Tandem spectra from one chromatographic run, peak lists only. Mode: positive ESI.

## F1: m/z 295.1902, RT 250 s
121.0673 (25)
150.1305 (25)
155.1045 (28)
183.1024 (26)
191.1040 (24)
191.1434 (43)
199.1580 (22)
209.1183 (100)
210.1214 (24)
259.1721 (25)
277.1834 (62)
279.1378 (23)
293.1738 (25)
295.1929 (74)

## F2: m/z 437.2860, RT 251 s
89.0585 (19)
102.0646 (13)
115.0754 (7)
133.0867 (18)
155.1024 (17)
177.1130 (15)
183.0970 (14)
251.1600 (10)
271.0982 (13)
419.2739 (10)
420.2685 (8)
435.2375 (35)
435.3334 (8)
437.2859 (100)

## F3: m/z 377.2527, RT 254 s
95.0863 (16)
97.1002 (12)
125.0959 (22)
143.1057 (15)
147.1161 (14)
167.1049 (13)
199.1347 (11)
206.1252 (18)
217.1441 (89)
343.2273 (17)
346.1617 (11)
359.2404 (100)
375.1830 (24)
375.1906 (24)

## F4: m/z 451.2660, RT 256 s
157.0972 (6)
199.1265 (6)
209.0837 (7)
221.1367 (8)
251.1657 (8)
263.1257 (7)
335.1830 (17)
375.2141 (6)
377.1919 (8)
391.2044 (6)
431.2566 (8)
433.2535 (6)
449.2503 (36)
451.2662 (100)

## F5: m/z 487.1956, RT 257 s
133.0850 (5)
147.0783 (7)
153.0548 (4)
177.0541 (9)
178.0615 (7)
179.0666 (5)
185.0948 (7)
191.0700 (6)
193.0872 (4)
219.1058 (6)
231.1046 (4)
245.0825 (4)
325.1439 (100)
326.1473 (25)

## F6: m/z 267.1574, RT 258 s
109.0631 (11)
136.0531 (8)
141.0898 (7)
161.0960 (12)
173.0959 (7)
182.0816 (9)
208.1039 (6)
233.1534 (7)
245.0640 (8)
249.1061 (8)
249.1471 (20)
249.1818 (8)
255.0835 (8)
267.1562 (100)

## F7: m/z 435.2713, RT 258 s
153.0905 (6)
161.0984 (5)
247.1302 (5)
251.1224 (7)
319.1546 (5)
383.1780 (6)
398.2529 (5)
401.2215 (5)
415.2318 (5)
417.2636 (7)
420.2822 (5)
433.1902 (5)
433.2523 (19)
435.2701 (100)

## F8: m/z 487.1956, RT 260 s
133.0668 (6)
167.1042 (4)
177.0537 (11)
178.0604 (10)
185.0988 (6)
187.0768 (4)
191.0708 (4)
239.1043 (4)
245.1413 (4)
271.0987 (4)
325.1443 (100)
326.1480 (11)
469.2458 (4)
485.2319 (4)

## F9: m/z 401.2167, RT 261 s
119.0871 (19)
123.0815 (26)
125.0962 (30)
127.1127 (15)
171.1021 (16)
172.1035 (19)
205.1237 (15)
227.1278 (16)
378.2009 (17)
385.1962 (17)
399.2068 (17)
399.2389 (19)
399.3112 (28)
401.2196 (100)

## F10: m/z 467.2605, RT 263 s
133.0652 (19)
133.1029 (23)
164.1109 (25)
167.0760 (33)
209.1171 (19)
251.1273 (56)
267.1530 (23)
293.1352 (20)
295.1661 (20)
309.1655 (23)
447.2348 (27)
465.2425 (83)
465.2696 (90)
467.2582 (100)

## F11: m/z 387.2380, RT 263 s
95.0478 (25)
97.1004 (24)
109.1026 (30)
125.0928 (26)
127.1105 (27)
153.0879 (31)
163.0684 (30)
195.0996 (24)
247.1657 (25)
294.2098 (25)
351.2162 (55)
371.2095 (28)
385.3022 (34)
387.2404 (100)

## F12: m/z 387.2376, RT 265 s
97.1014 (18)
125.0969 (30)
171.1160 (16)
189.1142 (20)
217.1473 (18)
227.1260 (28)
229.0706 (15)
277.1745 (16)
301.1012 (16)
351.2126 (18)
357.0895 (17)
385.2228 (15)
385.2583 (18)
387.2374 (100)

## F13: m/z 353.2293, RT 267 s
95.0854 (6)
143.1059 (6)
151.0543 (3)
195.1400 (4)
269.1413 (3)
278.0557 (3)
333.1992 (3)
334.2434 (3)
335.2189 (4)
335.2747 (4)
337.2374 (3)
351.1811 (5)
351.2162 (21)
353.2290 (100)

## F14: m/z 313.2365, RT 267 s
95.0855 (41)
96.0790 (18)
107.0837 (24)
113.0994 (24)
140.1046 (21)
149.1336 (18)
173.1339 (18)
195.1348 (35)
259.2037 (19)
277.2164 (100)
278.2202 (26)
293.2085 (23)
295.2265 (61)
296.2285 (20)

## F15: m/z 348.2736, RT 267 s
109.1020 (54)
121.0565 (50)
121.1036 (47)
125.0948 (69)
132.0551 (57)
160.0511 (66)
173.1141 (100)
174.1255 (56)
195.1394 (53)
277.2146 (94)
295.2286 (69)
311.2270 (49)
329.2270 (50)
330.1792 (66)

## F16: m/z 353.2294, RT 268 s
95.0831 (5)
109.0642 (5)
114.0923 (6)
139.0747 (4)
140.0850 (4)
161.0994 (4)
169.0476 (5)
169.0819 (6)
184.0777 (5)
199.1321 (4)
209.1202 (4)
247.1165 (5)
351.2126 (27)
353.2296 (100)

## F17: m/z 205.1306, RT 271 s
84.9807 (26)
87.0475 (57)
111.1184 (30)
145.0171 (26)
145.1080 (37)
163.1044 (29)
164.0533 (33)
165.1005 (25)
165.1361 (35)
176.0536 (31)
178.1212 (64)
202.1006 (29)
203.1142 (31)
205.1294 (100)

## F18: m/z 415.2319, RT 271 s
97.1002 (31)
125.0980 (33)
128.1166 (33)
135.0787 (17)
149.0985 (26)
153.0890 (18)
167.0719 (24)
171.1024 (29)
181.0503 (24)
227.1317 (45)
241.1362 (19)
291.1623 (23)
396.2656 (23)
415.2297 (100)

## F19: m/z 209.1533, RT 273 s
106.0387 (36)
107.0494 (48)
131.0879 (37)
133.0999 (36)
139.0410 (59)
145.1035 (37)
153.0842 (68)
156.0650 (43)
176.0484 (44)
177.0694 (41)
190.1444 (42)
191.1235 (41)
191.1432 (41)
209.1515 (100)

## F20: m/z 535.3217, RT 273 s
119.0872 (9)
125.0947 (9)
143.1059 (9)
173.1327 (9)
213.1630 (9)
246.1398 (9)
267.1569 (9)
393.1851 (9)
421.2526 (11)
516.2936 (9)
519.3297 (12)
533.2623 (24)
533.3090 (30)
535.3237 (100)

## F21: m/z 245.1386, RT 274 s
87.0431 (24)
97.1009 (28)
133.0967 (27)
171.1001 (35)
172.0958 (31)
181.0371 (33)
186.1163 (35)
187.1197 (25)
194.1015 (26)
201.0988 (26)
205.0736 (27)
213.1225 (27)
214.1249 (24)
245.1387 (100)

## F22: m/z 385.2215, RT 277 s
91.0565 (55)
99.0465 (63)
141.0916 (70)
177.0919 (48)
191.0694 (47)
195.0964 (55)
211.1318 (69)
227.0561 (59)
267.1578 (93)
283.1541 (94)
307.1911 (60)
349.2328 (56)
369.2526 (57)
385.2256 (100)

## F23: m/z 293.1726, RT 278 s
123.0392 (58)
145.0994 (36)
151.0786 (37)
159.1130 (34)
162.0950 (34)
177.1726 (33)
183.0979 (38)
192.1331 (39)
193.1262 (34)
209.1446 (35)
235.1341 (59)
236.1337 (36)
247.1692 (48)
293.1732 (100)

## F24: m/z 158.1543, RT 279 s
94.0669 (3)
95.0839 (5)
97.0646 (7)
102.0923 (11)
106.9907 (4)
111.0801 (4)
113.9607 (3)
121.1002 (3)
137.1033 (5)
139.0188 (4)
139.0737 (4)
141.0909 (8)
141.9571 (3)
158.1541 (100)

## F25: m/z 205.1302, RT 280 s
95.0839 (46)
109.0985 (50)
119.0785 (50)
135.1203 (44)
144.0778 (61)
144.1064 (54)
149.0937 (50)
166.0804 (66)
183.0971 (49)
184.0911 (52)
187.0946 (49)
188.1076 (52)
193.0972 (52)
205.1334 (100)

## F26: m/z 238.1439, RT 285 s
92.0399 (5)
95.0451 (5)
109.0652 (6)
123.0802 (5)
149.0609 (6)
157.1072 (5)
165.1210 (5)
176.0827 (7)
178.1227 (52)
179.1278 (8)
193.1220 (5)
201.0986 (5)
213.1165 (5)
238.1445 (100)

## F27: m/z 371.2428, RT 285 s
93.0708 (43)
109.1003 (69)
111.0821 (44)
137.0923 (43)
143.1106 (43)
151.1122 (39)
165.1287 (44)
193.1192 (58)
213.1525 (37)
229.1440 (35)
353.2308 (53)
354.2587 (62)
355.2368 (37)
371.2386 (100)

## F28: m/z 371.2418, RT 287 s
99.0796 (46)
181.1214 (44)
199.1333 (100)
214.1393 (51)
229.1425 (73)
277.2151 (43)
313.1465 (65)
337.2401 (45)
350.0765 (43)
353.2353 (72)
355.2465 (61)
356.2469 (64)
369.7126 (50)
371.2386 (87)

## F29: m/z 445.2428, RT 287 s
99.0420 (68)
111.0821 (37)
133.0639 (46)
151.1153 (41)
167.0733 (38)
227.1295 (80)
239.1263 (100)
241.1412 (41)
246.1397 (42)
259.1544 (48)
409.2202 (39)
427.2339 (83)
428.2374 (60)
429.2522 (63)

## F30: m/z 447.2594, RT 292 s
121.0999 (15)
125.0972 (17)
133.0647 (27)
171.0981 (26)
227.1277 (32)
241.1445 (100)
245.1371 (34)
246.1378 (17)
259.1521 (27)
260.1584 (18)
411.2371 (25)
429.2479 (91)
430.2531 (38)
445.2595 (21)

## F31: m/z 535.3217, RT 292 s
109.1026 (16)
184.0724 (22)
267.1619 (12)
281.1405 (11)
293.1722 (12)
317.1664 (12)
327.1819 (13)
373.2209 (11)
398.2628 (12)
516.2783 (12)
518.3214 (17)
519.3321 (11)
533.3052 (65)
535.3240 (100)

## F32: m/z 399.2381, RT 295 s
109.1021 (27)
113.0604 (26)
125.0958 (47)
133.0965 (30)
171.1026 (56)
177.1272 (27)
193.1246 (29)
209.1175 (34)
211.1298 (100)
219.1722 (25)
227.1266 (45)
379.2471 (36)
381.2791 (26)
399.2396 (63)

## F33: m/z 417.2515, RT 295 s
125.0944 (40)
171.1010 (20)
193.1221 (20)
211.1324 (42)
217.0788 (18)
227.1245 (89)
228.1295 (35)
229.1423 (57)
245.1346 (48)
399.2370 (100)
400.2419 (27)
401.2599 (24)
415.2900 (19)
417.2532 (82)

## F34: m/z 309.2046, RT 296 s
107.0846 (52)
125.0990 (53)
129.0589 (35)
151.0518 (34)
181.1251 (32)
209.0928 (42)
223.2230 (35)
227.1879 (45)
273.1848 (52)
275.2000 (49)
291.1942 (43)
291.2568 (49)
293.2116 (53)
309.2029 (100)

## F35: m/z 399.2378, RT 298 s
109.1005 (22)
125.0956 (19)
147.1162 (22)
171.1006 (23)
209.1169 (34)
211.1336 (37)
227.1293 (100)
300.2134 (22)
343.2616 (20)
361.2336 (21)
365.2365 (19)
367.2549 (19)
379.2475 (48)
399.2382 (55)

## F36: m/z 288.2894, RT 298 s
99.0440 (7)
106.0851 (12)
123.0771 (11)
195.0274 (9)
213.0990 (7)
217.1960 (7)
235.0864 (8)
235.2021 (11)
241.1869 (10)
244.1010 (8)
247.0762 (7)
251.2006 (11)
270.1465 (7)
288.2904 (100)

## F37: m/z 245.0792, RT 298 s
99.0440 (14)
101.0644 (17)
123.0815 (14)
135.0799 (21)
157.1371 (16)
172.1021 (16)
186.1127 (29)
191.1435 (16)
208.1825 (14)
216.0928 (19)
216.1396 (18)
230.1037 (16)
233.1054 (16)
245.0785 (100)

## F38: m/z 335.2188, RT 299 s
89.0611 (3)
93.0726 (3)
95.0881 (4)
107.0832 (3)
119.0893 (3)
133.0880 (6)
135.0855 (3)
205.1217 (3)
271.2099 (4)
282.6857 (3)
291.1920 (3)
317.2063 (5)
333.2083 (5)
335.2199 (100)

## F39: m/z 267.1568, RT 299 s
95.0856 (10)
99.0824 (10)
125.0968 (7)
136.0832 (8)
139.1136 (8)
168.1079 (9)
213.1425 (10)
215.1797 (8)
220.1512 (7)
223.1397 (11)
245.0865 (8)
249.1498 (12)
249.9469 (7)
267.1575 (100)

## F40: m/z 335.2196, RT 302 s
83.0836 (6)
125.0190 (6)
150.1320 (7)
184.0911 (7)
205.1218 (6)
209.0819 (11)
216.1338 (6)
220.0591 (7)
267.1261 (6)
275.1378 (6)
317.2055 (7)
333.1663 (10)
333.2022 (19)
335.2192 (100)

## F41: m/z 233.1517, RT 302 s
87.0680 (46)
127.0388 (50)
159.1146 (73)
164.1033 (44)
165.0878 (42)
171.1372 (36)
172.0942 (82)
189.1697 (37)
199.0880 (43)
202.1007 (48)
212.1135 (52)
215.1370 (70)
222.1046 (37)
233.1509 (100)

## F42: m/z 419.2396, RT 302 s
95.0858 (26)
123.0882 (13)
171.1074 (13)
177.0892 (13)
229.1437 (15)
245.1401 (27)
279.1883 (14)
303.1570 (15)
361.2353 (15)
399.2411 (21)
401.2633 (13)
417.2320 (31)
417.2639 (30)
419.2398 (100)

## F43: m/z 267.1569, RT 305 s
121.1036 (6)
135.0802 (13)
137.1389 (7)
141.0891 (11)
153.0914 (9)
157.0848 (6)
172.0982 (6)
184.0738 (11)
223.1234 (7)
233.1262 (7)
249.1454 (15)
250.1827 (9)
255.1325 (7)
267.1565 (100)

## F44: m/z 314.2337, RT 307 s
99.0829 (46)
125.0984 (37)
133.1012 (34)
142.1237 (44)
175.1449 (47)
203.1167 (34)
227.1280 (36)
254.1669 (36)
263.1156 (41)
277.1776 (62)
295.2142 (35)
296.2228 (54)
297.2144 (47)
314.2345 (100)

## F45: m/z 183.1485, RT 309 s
93.0669 (19)
97.9679 (19)
98.0612 (19)
99.0808 (20)
109.1047 (18)
123.0414 (33)
137.1369 (19)
147.0785 (25)
150.0590 (21)
151.0738 (20)
156.1396 (100)
170.0591 (23)
172.0748 (19)
183.1503 (62)

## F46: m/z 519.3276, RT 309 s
121.0652 (12)
137.1359 (10)
208.1080 (11)
213.1891 (9)
241.1592 (9)
303.1916 (8)
319.1835 (20)
335.1781 (12)
335.2227 (10)
365.2312 (10)
401.2304 (11)
483.3030 (9)
517.3091 (29)
519.3284 (100)

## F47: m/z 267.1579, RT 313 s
81.0683 (10)
93.0670 (10)
95.0568 (10)
107.0833 (25)
135.1134 (12)
167.1054 (19)
185.0798 (13)
209.1102 (23)
249.1454 (25)
251.1599 (12)
251.1978 (11)
263.1221 (10)
265.2224 (10)
267.1566 (100)

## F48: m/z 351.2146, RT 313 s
127.0770 (19)
135.0866 (18)
138.0594 (14)
145.1034 (15)
149.1024 (14)
197.1024 (14)
217.0585 (14)
247.1327 (17)
249.1495 (24)
276.0967 (15)
291.1908 (13)
335.2849 (21)
349.1990 (17)
351.2141 (100)

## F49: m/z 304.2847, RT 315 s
122.0830 (18)
150.0323 (9)
204.1096 (10)
205.1334 (8)
210.1090 (10)
235.0975 (9)
235.1433 (9)
236.1351 (9)
245.1371 (9)
256.2637 (29)
257.2698 (22)
275.1627 (9)
302.1774 (9)
304.2857 (100)

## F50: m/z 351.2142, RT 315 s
125.0613 (11)
167.1061 (16)
209.1132 (11)
278.1320 (10)
284.1956 (10)
307.2191 (14)
329.7263 (11)
333.2031 (11)
335.0724 (10)
335.2813 (16)
336.2780 (15)
349.1569 (12)
349.1967 (14)
351.2155 (100)

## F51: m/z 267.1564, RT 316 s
93.0714 (10)
95.0841 (15)
99.0850 (12)
110.0615 (11)
111.0843 (22)
135.0823 (10)
154.0894 (10)
183.2075 (11)
186.1099 (19)
193.1332 (13)
249.1470 (27)
250.1556 (10)
265.1382 (10)
267.1566 (100)

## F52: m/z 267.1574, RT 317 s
107.0894 (8)
109.0984 (9)
125.0923 (7)
127.1150 (8)
139.1055 (7)
162.1380 (8)
163.1102 (8)
231.1407 (8)
233.1171 (7)
249.1509 (11)
249.1856 (8)
251.1983 (11)
257.1644 (7)
267.1559 (100)

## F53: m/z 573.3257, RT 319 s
109.0999 (51)
123.0791 (47)
124.0872 (46)
177.1236 (49)
227.1299 (91)
228.1288 (42)
243.1174 (43)
295.1907 (48)
369.2287 (84)
413.2181 (49)
555.3195 (100)
570.3417 (62)
571.3297 (53)
573.3261 (70)

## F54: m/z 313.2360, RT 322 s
95.0846 (32)
97.0989 (29)
107.0860 (20)
113.0964 (18)
125.0984 (21)
149.1301 (20)
151.1104 (18)
167.1427 (17)
275.1974 (16)
277.2150 (32)
279.2281 (17)
295.2235 (16)
305.1421 (17)
313.2331 (100)

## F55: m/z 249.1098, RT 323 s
119.0893 (9)
121.1002 (8)
143.0820 (9)
157.1197 (11)
170.0559 (8)
184.0884 (9)
193.0834 (8)
203.1360 (8)
207.1226 (8)
231.1346 (14)
232.1711 (11)
233.1566 (9)
234.0591 (10)
249.1090 (100)

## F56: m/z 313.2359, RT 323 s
85.1017 (18)
105.0705 (20)
125.0999 (22)
127.1150 (20)
155.1063 (23)
163.1471 (23)
171.1119 (23)
181.1342 (18)
275.2021 (26)
277.2221 (20)
279.2305 (46)
295.2268 (23)
311.2203 (36)
313.2324 (100)

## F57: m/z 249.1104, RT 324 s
81.0692 (8)
99.0223 (4)
105.8545 (3)
127.0500 (3)
153.0965 (5)
157.1073 (3)
166.0881 (3)
170.0572 (9)
173.1091 (3)
191.1106 (3)
218.0671 (3)
231.1437 (3)
233.1263 (3)
249.1095 (100)

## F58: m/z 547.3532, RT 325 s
121.1002 (10)
125.0969 (11)
171.1009 (18)
191.1090 (7)
223.1577 (7)
263.1188 (7)
321.1976 (8)
333.1703 (8)
360.2559 (8)
369.2255 (8)
529.3339 (9)
530.3378 (7)
545.3456 (21)
547.3568 (100)

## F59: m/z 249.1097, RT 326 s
79.0546 (10)
81.0700 (13)
93.0689 (11)
125.0302 (10)
127.0500 (19)
145.0674 (13)
160.0338 (13)
160.1143 (10)
165.0700 (10)
170.0546 (33)
177.1270 (11)
181.1280 (13)
208.0749 (10)
249.1090 (100)

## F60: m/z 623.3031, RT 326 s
133.0874 (9)
209.1575 (6)
227.1321 (9)
254.1321 (6)
284.0715 (6)
296.1833 (6)
314.2452 (7)
435.1932 (13)
602.2947 (7)
605.4048 (6)
620.3908 (7)
621.3281 (7)
621.4113 (12)
623.3038 (100)

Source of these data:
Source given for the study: environmental samples
Acquired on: maXis
Setting: houses along an urbanization gradient, Amazon
Material: house surface swab
Dataset: Amazon urbanization - housing analysis
Keywords: urbanization, housing, Amazon, environment
MassIVE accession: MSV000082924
